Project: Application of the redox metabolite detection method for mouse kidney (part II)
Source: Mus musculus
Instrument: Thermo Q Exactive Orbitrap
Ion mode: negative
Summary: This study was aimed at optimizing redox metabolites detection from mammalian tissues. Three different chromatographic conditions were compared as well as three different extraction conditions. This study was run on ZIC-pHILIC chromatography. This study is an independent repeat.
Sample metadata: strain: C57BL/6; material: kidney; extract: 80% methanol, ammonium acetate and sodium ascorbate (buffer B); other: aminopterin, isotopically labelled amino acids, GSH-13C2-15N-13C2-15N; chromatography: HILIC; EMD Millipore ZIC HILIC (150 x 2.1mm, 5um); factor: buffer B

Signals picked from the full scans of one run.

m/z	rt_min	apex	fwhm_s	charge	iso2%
223.028	5.86	6.3e4	16	-	-
371.066	5.86	5.8e4	13	-	-
141.056	5.86	5.8e4	16	-	-
470.189	5.86	5.2e4	11	-	-
199.000	5.86	4.7e4	31	-	-
351.056	5.88	2.7e5	24	1	-
139.999	5.88	2.6e5	18	-	-
305.029	5.88	9.0e4	17	-	-
352.089	5.88	8.3e4	16	-	-
277.050	5.88	8.0e4	13	-	-
294.993	5.88	5.8e4	32	-	-
170.997	5.88	5.0e4	12	-	-
184.098	5.88	5.0e4	10	-	-
345.022	5.88	4.7e4	13	-	-
142.999	5.90	4.1e5	10	-	-
302.052	5.90	3.7e5	12	1	-
96.977	5.90	3.7e5	58	-	-
535.154	5.90	2.9e5	15	1	3
396.116	5.90	2.2e5	12	-	-
557.137	5.90	1.7e5	15	-	-
158.119	5.90	4.7e4	10	-	-
136.028	5.93	1.8e5	18	-	-
292.192	5.93	5.7e4	12	-	-
116.080	5.93	5.6e4	19	-	-
275.088	5.93	5.2e4	10	-	-
293.051	5.93	5.1e4	13	-	-
449.025	5.95	5.9e4	19	-	-
270.081	5.95	3.7e5	18	-	-
268.070	5.95	1.5e5	19	-	-
283.068	5.95	1.3e5	15	-	-
558.141	5.95	5.2e4	14	-	-
113.036	5.95	4.8e4	18	-	-
200.174	5.98	8.8e4	143	-	-
169.098	5.98	8.5e4	24	-	-
126.019	5.98	8.5e4	7	-	-
217.119	5.98	8.4e4	22	-	-
116.928	5.98	6.5e4	12	-	-
92.022	5.98	5.6e4	22	-	-
74.025	5.98	5.4e4	21	-	-
122.033	5.98	5.4e4	15	-	-
244.094	6.00	8.9e4	15	-	-
178.041	6.00	3.8e5	18	2	-
406.135	6.00	2.7e5	13	1	-
133.014	6.00	1.6e5	118	-	-
207.051	6.00	1.5e5	22	-	-
161.009	6.00	1.4e5	47	-	-
229.083	6.00	1.3e5	16	-	-
185.118	6.00	7.2e4	10	-	-
74.993	6.00	6.3e4	24	-	-
379.071	6.00	6.2e4	13	-	-
193.123	6.00	6.0e4	15	-	-
271.082	6.00	5.9e4	14	-	-
512.098	6.00	5.6e4	12	-	-
492.172	6.00	5.5e4	8	-	-
107.050	6.00	5.5e4	15	-	-
384.153	6.03	1.9e5	13	1	-
342.047	6.03	6.9e4	9	-	-
194.082	6.03	6.7e4	83	-	-
127.076	6.03	6.5e4	94	-	-
192.023	6.03	6.0e4	10	-	-
157.051	6.03	5.2e4	53	-	-
234.158	6.03	4.7e4	7	-	-
96.009	6.03	4.7e4	15	-	-
100.053	6.05	1.6e5	18	-	-
455.105	6.05	7.2e4	12	-	-
188.093	6.05	5.5e4	39	-	-
221.155	6.05	5.2e4	7	-	-
160.949	6.05	4.9e4	9	-	-
165.032	6.08	3.7e5	22	-	-
142.999	6.08	3.1e5	12	-	-
236.005	6.08	1.5e5	64	-	-
131.035	6.08	8.1e4	131	-	-
347.026	6.08	7.1e4	15	-	-
176.002	6.08	6.0e4	7	-	-
170.082	6.08	5.6e4	70	-	-
357.126	6.08	4.8e4	14	-	-
254.698	6.10	2.6e5	28	-	-
412.056	6.10	1.4e5	19	1	-
117.075	6.10	1.3e5	19	-	-
477.088	6.10	8.0e4	14	1	-
143.046	6.10	6.7e4	21	-	-
99.045	6.10	5.8e4	13	-	-
378.068	6.10	5.5e4	16	-	-
220.028	6.13	4.3e5	19	1	6
144.030	6.13	2.2e5	21	-	-
190.036	6.13	1.6e5	50	-	-
116.017	6.13	9.5e4	21	-	-
160.033	6.13	7.2e4	22	-	-
240.046	6.13	6.6e4	15	-	-
369.061	6.13	6.4e4	12	-	-
159.066	6.13	5.7e4	15	-	-
114.020	6.13	5.3e4	7	-	-
188.075	6.13	5.2e4	10	-	-
74.994	6.13	4.9e4	9	-	-
125.991	6.13	4.7e4	13	-	-
170.018	6.15	1.4e5	19	-	-
126.020	6.15	1.2e5	15	-	-
336.057	6.15	1.0e5	12	-	-
225.064	6.15	9.0e4	10	-	-
155.071	6.15	8.5e4	18	-	-
110.025	6.15	5.7e4	6	-	-
275.957	6.15	5.6e4	6	-	-
294.101	6.15	4.8e4	6	-	-
111.009	6.17	3.7e5	31	-	-
361.042	6.17	3.6e5	20	1	-
177.034	6.17	3.5e5	27	-	-
99.009	6.17	1.7e5	50	-	-
112.988	6.17	1.6e5	34	-	-
187.013	6.17	1.3e5	9	-	-
112.040	6.17	1.0e5	34	-	-
408.061	6.17	9.8e4	10	1	26
340.071	6.17	8.3e4	10	-	-
172.970	6.17	4.8e4	7	-	-
187.017	6.20	2.6e5	7	-	-
125.900	6.20	9.6e4	21	-	-
317.018	6.20	7.5e4	15	-	-
88.040	6.20	7.1e4	7	-	-
221.182	6.20	6.0e4	11	-	-
88.988	6.20	5.7e4	9	-	-
244.985	6.20	5.6e4	4	-	-
149.047	6.20	5.0e4	7	-	-
397.039	6.22	1.8e5	13	-	-
271.007	6.22	1.6e5	19	1	-
255.032	6.22	8.6e4	3	3	-
341.036	6.22	5.8e4	18	-	-
178.095	6.22	5.3e4	33	-	-
250.020	6.25	1.6e5	17	-	-
432.085	6.25	1.3e5	18	-	-
83.014	6.25	1.1e5	24	-	-
125.996	6.25	1.0e5	19	-	-
253.047	6.25	9.6e4	16	-	-
309.009	6.25	9.4e4	7	-	-
166.023	6.25	7.7e4	79	-	-
213.143	6.25	6.3e4	48	-	-
220.147	6.25	5.7e4	7	-	-
419.021	6.25	5.4e4	8	-	-
176.002	6.25	5.3e4	6	-	-
215.092	6.25	5.2e4	13	-	-
133.066	6.25	5.1e4	6	-	-
145.014	6.27	2.4e5	88	-	-
146.046	6.27	1.9e5	22	-	-
157.014	6.27	1.5e5	21	-	-
130.999	6.27	1.4e5	30	-	-
340.104	6.27	1.3e5	13	-	-
143.035	6.27	9.7e4	21	-	-
126.987	6.27	6.0e4	12	-	-
338.048	6.27	5.8e4	15	-	-
226.996	6.30	1.8e5	55	-	-
180.975	6.30	1.2e5	21	-	-
141.019	6.30	1.1e5	22	-	-
265.002	6.30	1.1e5	12	-	-
98.001	6.30	7.9e4	18	-	-
381.057	6.30	6.4e4	4	-	-
432.586	6.30	5.8e4	15	-	-
288.992	6.32	9.2e4	12	-	-
172.025	6.32	8.0e4	19	-	-
139.999	6.32	7.1e4	22	-	-
223.134	6.32	5.8e4	17	-	-
187.097	6.32	5.6e4	6	-	-
105.056	6.32	5.5e4	9	-	-
337.044	6.35	3.8e5	18	-	-
147.030	6.35	3.4e5	107	-	-
187.016	6.35	1.9e5	6	-	-
262.978	6.35	1.0e5	17	-	-
118.041	6.35	9.3e4	97	-	-
187.036	6.35	7.3e4	6	-	-
373.055	6.35	5.6e4	12	-	-
342.980	6.35	5.1e4	11	-	-
194.868	6.35	5.0e4	18	-	-
221.118	6.35	5.0e4	6	-	-
189.040	6.37	2.5e5	21	-	-
272.002	6.37	6.0e4	15	-	-
149.995	6.37	5.8e4	66	-	-
102.020	6.37	5.6e4	40	-	-
114.020	6.37	5.3e4	49	-	-
230.952	6.37	5.0e4	7	-	-
125.900	6.40	8.0e4	15	-	-
160.949	6.40	5.9e4	91	-	-
225.186	6.40	4.8e4	9	-	-
175.025	6.42	2.0e5	46	-	-
155.108	6.42	1.0e5	89	-	-
116.035	6.42	6.7e4	12	-	-
255.019	6.42	6.2e4	44	-	-
111.045	6.42	5.2e4	85	-	-
198.954	6.45	1.3e5	313	-	-
137.036	6.45	1.2e5	30	-	-
154.051	6.45	7.5e4	15	-	-
228.993	6.45	6.8e4	25	-	-
358.988	6.45	5.1e4	13	-	-
242.221	6.45	4.7e4	9	-	-
186.025	6.47	1.3e5	18	-	-
99.045	6.47	9.5e4	36	-	-
421.183	6.47	8.0e4	18	1	-
155.071	6.47	5.9e4	57	-	-
155.046	6.50	2.4e5	19	-	-
228.999	6.50	1.6e5	18	1	-
377.049	6.50	1.2e5	17	1	-
169.123	6.50	6.0e4	67	-	-
246.996	6.50	5.7e4	13	-	-
150.002	6.50	4.7e4	30	-	-
